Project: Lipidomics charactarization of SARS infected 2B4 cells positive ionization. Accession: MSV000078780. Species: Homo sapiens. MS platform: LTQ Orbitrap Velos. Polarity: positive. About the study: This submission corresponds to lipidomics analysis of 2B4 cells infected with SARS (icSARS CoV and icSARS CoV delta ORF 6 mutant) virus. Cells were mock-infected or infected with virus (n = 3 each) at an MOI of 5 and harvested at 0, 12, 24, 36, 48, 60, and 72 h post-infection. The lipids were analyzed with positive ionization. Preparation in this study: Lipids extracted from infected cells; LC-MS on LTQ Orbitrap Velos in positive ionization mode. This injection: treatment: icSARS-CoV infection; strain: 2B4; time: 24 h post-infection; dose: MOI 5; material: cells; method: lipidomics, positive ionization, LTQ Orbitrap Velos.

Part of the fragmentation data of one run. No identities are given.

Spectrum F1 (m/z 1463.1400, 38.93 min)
Product m/z = 704.693 705.629 719.636 758.604 759.643 772.613 861.721 941.664 942.525 1404.218
intensity = 29 611 30 999 35 105 25 926 45 23

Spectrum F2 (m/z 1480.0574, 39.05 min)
Product m/z = 720.576 721.573 722.607 732.578 733.641 734.654 735.686 736.712 746.708 747.629 748.642 758.568 759.606 760.596 762.699 772.706 773.699 774.728 806.760 845.061 903.685 904.806 905.697 941.726 942.904 943.873 958.827 1421.232
intensity = 502 999 553 81 73 153 100 89 96 145 108 622 968 686 44 63 131 99 37 30 29 36 29 33 53 46 28 126

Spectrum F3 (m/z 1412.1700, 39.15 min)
Product m/z = 705.630 706.642 707.632 720.632 721.641 888.728 889.701 890.681
intensity = 529 999 575 51 33 192 528 493

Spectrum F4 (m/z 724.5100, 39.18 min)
Product m/z = 359.272 360.281 361.263 364.274 365.274 366.259 583.641 668.411 706.560
intensity = 170 319 226 728 999 542 50 112 352

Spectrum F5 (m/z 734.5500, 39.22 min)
Product m/z = 184.018 185.014 186.009 350.222 385.257
intensity = 999 292 139 54 20

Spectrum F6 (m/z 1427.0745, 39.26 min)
Product m/z = 308.089 643.767 669.441 695.743 705.603 706.700 707.572 718.673 719.506 720.692 721.689 722.635 733.846 734.715 735.729 736.776 792.858 823.771 846.869 889.725 890.832 903.747 904.832 905.710 906.378
intensity = 26 65 42 28 278 796 438 23 58 755 982 528 24 106 129 63 30 60 44 50 44 166 999 720 27

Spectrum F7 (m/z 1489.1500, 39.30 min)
Product m/z = 705.613 706.644 707.682 719.647 782.712 783.635 784.618 798.671 887.847 965.768 966.788 967.724 968.764
intensity = 516 88 25 42 53 109 999 84 24 24 125 883 25

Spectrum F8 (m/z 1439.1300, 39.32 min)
Product m/z = 705.614 706.599 707.606 719.675 720.683 721.699 732.582 733.600 734.583 746.664 747.635 748.686 889.692 915.659 916.665 917.659 1380.107
intensity = 366 754 439 25 57 44 590 999 466 44 99 61 22 331 802 602 41

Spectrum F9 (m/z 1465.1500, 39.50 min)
Product m/z = 705.647 706.630 707.645 720.666 721.718 732.598 733.631 746.692 758.628 759.634 760.629 772.692 773.718 774.614 889.766 941.686 942.696 943.696 1406.218
intensity = 304 576 305 38 40 176 210 25 602 999 468 53 65 42 21 223 743 619 57

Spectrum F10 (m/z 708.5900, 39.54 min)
Product m/z = 184.072 185.075 186.076 187.080
intensity = 999 357 269 26

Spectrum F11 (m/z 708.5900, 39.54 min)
Product m/z = 184.012 185.011 186.020 187.008 690.613
intensity = 999 429 314 42 89

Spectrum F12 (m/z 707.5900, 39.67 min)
Product m/z = 184.051 185.037 186.032 689.646
intensity = 999 286 110 63

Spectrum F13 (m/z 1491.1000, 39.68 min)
Product m/z = 705.651 706.702 707.630 720.680 721.701 732.587 733.585 746.644 747.658 758.616 759.620 772.638 773.696 784.600 785.627 786.650 798.697 799.670 844.888 915.810 916.686 941.728 942.823 967.752 968.693 969.785 1432.196
intensity = 139 326 205 20 27 876 835 132 149 976 999 152 135 300 497 293 30 50 22 40 41 51 58 168 359 291 138

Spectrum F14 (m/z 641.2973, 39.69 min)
Product m/z = 249.159 267.218 339.975 584.357 585.477 622.682 624.197
intensity = 26 608 197 37 100 29 999

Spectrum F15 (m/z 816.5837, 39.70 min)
Product m/z = 184.014 506.394 550.374 605.597 631.646 675.590 756.538
intensity = 999 37 189 21 209 223 31

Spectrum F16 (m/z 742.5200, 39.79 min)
Product m/z = 184.036 599.566 600.622 601.540 602.167 683.470
intensity = 124 88 143 999 49 37

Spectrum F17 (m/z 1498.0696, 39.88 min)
Product m/z = 690.598 705.824 706.661 707.648 708.650 714.561 716.661 720.734 732.658 740.666 746.714 754.613 758.659 766.582 780.700 782.729 784.703 790.934 791.721 792.641 793.725 806.851 807.709 808.684 974.745 975.694 976.767 1439.100
intensity = 484 140 385 457 208 150 199 125 735 491 146 149 413 999 117 214 211 328 726 914 205 104 83 601 236 347 207 238

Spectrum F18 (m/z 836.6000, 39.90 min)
Product m/z = 184.023 185.008 186.005 651.553 705.702
intensity = 861 194 45 999 28

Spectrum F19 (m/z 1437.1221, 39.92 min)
Product m/z = 690.778 691.610 704.649 705.642 719.623 720.650 732.594 733.667 734.547 746.612 747.591 759.692 835.734 888.794 915.066 915.706 916.791 917.818 1378.105
intensity = 41 25 44 746 50 39 963 53 27 142 32 20 22 31 42 999 43 30 31

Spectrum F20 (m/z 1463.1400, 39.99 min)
Product m/z = 704.628 705.619 719.617 731.607 758.610 759.601 760.670 772.637 861.855 941.669 942.647
intensity = 49 575 37 25 999 62 21 66 20 875 46

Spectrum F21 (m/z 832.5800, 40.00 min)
Product m/z = 184.010 184.892 522.448 633.687 647.604 648.578 649.581 771.616 772.532 773.538 814.675
intensity = 999 22 21 39 52 44 32 25 257 164 23

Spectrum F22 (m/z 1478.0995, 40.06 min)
Product m/z = 720.589 732.592 734.659 746.600 758.589 759.681 760.630 772.646 903.654 915.723 941.665 1419.130
intensity = 807 429 133 496 999 32 84 145 32 30 44 82

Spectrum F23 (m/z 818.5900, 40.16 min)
Product m/z = 184.013 184.989 186.010 550.328 551.359 552.367 633.618 677.609 747.602 759.643 800.951
intensity = 999 153 40 42 105 48 163 30 26 40 24

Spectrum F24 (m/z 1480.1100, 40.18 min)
Product m/z = 690.634 704.675 720.602 721.635 722.618 732.635 733.626 734.695 735.642 746.706 747.661 748.630 758.643 759.657 760.673 761.687 762.827 772.741 773.678 774.715 790.647 804.691 904.779 915.745 942.825 943.748 973.835 1421.142
intensity = 605 103 455 667 310 269 504 391 95 380 585 380 418 781 569 105 78 48 112 86 999 101 74 36 66 40 67 206

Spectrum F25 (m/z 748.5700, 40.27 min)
Product m/z = 124.999 184.072 185.075 186.076
intensity = 50 999 250 102

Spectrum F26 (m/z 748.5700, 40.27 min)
Product m/z = 184.031 185.022 186.018 359.255 361.289 364.260 385.302 388.270 390.252 607.552 730.555
intensity = 999 290 111 224 29 93 39 150 867 24 170

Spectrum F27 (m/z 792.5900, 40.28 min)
Product m/z = 184.024 184.979 550.347 551.363 651.575 652.453
intensity = 807 108 20 46 999 40

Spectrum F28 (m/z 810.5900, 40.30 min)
Product m/z = 184.002 184.985 185.993 528.259
intensity = 999 137 25 24

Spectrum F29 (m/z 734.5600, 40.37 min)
Product m/z = 184.014 185.004 186.017
intensity = 999 277 111

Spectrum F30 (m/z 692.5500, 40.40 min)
Product m/z = 184.016 185.037 186.028 233.162 234.151 451.311 452.342 580.403 635.530 636.484
intensity = 999 236 106 93 60 32 30 41 64 589

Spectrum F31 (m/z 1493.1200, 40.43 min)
Product m/z = 720.531 721.603 732.610 733.742 734.616 735.641 746.631 747.622 748.648 759.676 760.618 761.657 772.715 773.710 929.783 930.756 1434.155
intensity = 32 38 28 37 39 23 982 999 24 52 203 184 34 49 55 56 63

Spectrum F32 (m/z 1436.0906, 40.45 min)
Product m/z = 690.579 704.583 716.588 720.707 732.634 746.616 760.762 873.625 929.664 1377.195
intensity = 870 140 75 57 20 999 147 37 91 59

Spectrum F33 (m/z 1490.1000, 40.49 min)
Product m/z = 705.650 706.579 717.663 720.693 732.573 733.474 744.620 746.603 747.644 758.622 772.606 784.629 785.613 798.703 915.693 941.729 967.751 968.697 1431.196
intensity = 53 259 23 46 853 36 35 145 20 999 168 417 102 61 53 62 97 131 71

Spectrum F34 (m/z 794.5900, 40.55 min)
Product m/z = 184.033 185.012 186.015 611.573 651.584 652.615 653.624 735.556
intensity = 999 215 61 32 50 75 684 180

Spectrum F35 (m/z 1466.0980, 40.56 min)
Product m/z = 706.681 707.567 708.567 718.722 719.864 720.599 732.559 733.562 734.586 746.592 747.603 748.656 758.576 759.573 760.606 773.716 903.647 929.704 1407.066
intensity = 34 43 26 21 41 944 71 77 222 999 41 29 31 57 191 21 44 71 83

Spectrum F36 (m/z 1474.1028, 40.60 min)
Product m/z = 690.611 691.612 692.651 704.637 716.637 730.660 732.628 742.698 758.623 772.643 782.655 783.720 784.665 785.547 798.692 873.740 941.741 967.715 1415.160
intensity = 809 49 38 96 329 48 29 42 350 59 33 48 999 23 142 34 29 69 99

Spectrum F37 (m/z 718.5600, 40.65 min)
Product m/z = 184.028 184.966 186.014 575.529 576.572 577.550
intensity = 999 124 37 20 31 230

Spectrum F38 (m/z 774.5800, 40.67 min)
Product m/z = 184.065 185.040 186.043 387.335 388.274 390.289 414.300 416.292 633.601 756.657
intensity = 999 279 97 40 120 65 94 43 22 60

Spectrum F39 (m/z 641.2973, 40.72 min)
Product m/z = 249.201 267.207 339.973 529.321 584.353 585.415 622.833 624.193 624.941
intensity = 29 607 208 29 27 323 21 999 22

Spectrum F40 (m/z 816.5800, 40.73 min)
Product m/z = 183.980 506.408 550.336 631.606 674.530 675.573 756.557 757.541 772.532 773.604
intensity = 999 36 191 96 39 91 188 82 38 25

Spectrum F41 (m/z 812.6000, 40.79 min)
Product m/z = 184.021 185.013 186.026 627.594 671.551 725.632 753.553 769.497 794.594
intensity = 999 223 73 316 43 20 185 35 21

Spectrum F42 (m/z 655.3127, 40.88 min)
Product m/z = 263.253 281.257 339.990 509.535 599.493 636.654 638.248
intensity = 60 663 193 46 73 31 999

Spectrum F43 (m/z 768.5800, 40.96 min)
Product m/z = 184.031 185.018 186.023 526.378 527.379 528.379 585.509 625.546 626.592 627.591 709.522
intensity = 999 203 54 30 63 37 108 43 66 572 574

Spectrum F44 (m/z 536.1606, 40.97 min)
Product m/z = 91.057 149.044 167.054 221.083 223.062 225.041 239.093 264.267 281.049 299.060 326.963 341.015 344.974 359.026 415.033
intensity = 21 423 149 110 85 32 51 39 641 999 34 82 256 163 364

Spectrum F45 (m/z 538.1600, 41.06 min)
Product m/z = 91.056 149.044 150.044 151.041 151.085 167.054 169.049 221.082 223.066 224.058 241.088 281.049 282.050 283.047 299.059 300.060 301.057 328.964 341.016 342.016 343.014 344.973 345.975 346.972 359.026 361.024 416.033 417.031
intensity = 38 757 98 190 38 266 52 117 102 43 49 572 291 642 889 450 999 43 41 52 68 155 135 408 76 173 75 447

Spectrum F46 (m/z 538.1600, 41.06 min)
Product m/z = 281.035 282.033 283.026 504.167 505.140 520.096 521.153
intensity = 83 51 101 40 360 146 999

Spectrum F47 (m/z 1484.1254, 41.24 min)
Product m/z = 690.581 691.645 692.603 693.373 694.641 706.726 716.610 717.600 718.619 731.733 732.635 766.616 767.628 768.647 780.646 781.612 782.675 792.614 793.670 794.605 806.676 875.779 877.735 901.761 949.697 950.760 975.745 1425.144
intensity = 29 33 829 23 20 127 142 241 710 29 97 599 312 193 90 32 25 999 92 64 156 47 25 43 60 25 85 135

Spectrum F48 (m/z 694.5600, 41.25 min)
Product m/z = 184.072 185.075 186.076
intensity = 999 283 130

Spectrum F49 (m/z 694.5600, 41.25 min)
Product m/z = 184.040 185.022 186.036 637.457 638.465
intensity = 999 321 141 25 187

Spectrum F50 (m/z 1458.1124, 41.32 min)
Product m/z = 690.606 691.584 692.595 706.622 716.685 742.712 766.621 767.722 768.716 780.640 875.771 949.689 1399.213
intensity = 37 36 999 108 25 25 858 48 38 163 48 108 52

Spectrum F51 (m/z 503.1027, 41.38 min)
Product m/z = 91.057 149.044 167.054 221.082 239.093 281.049 283.028 299.059 324.983 326.963 341.015 344.973 359.025 399.002 415.033
intensity = 69 999 356 212 123 595 23 920 22 79 101 661 221 24 236
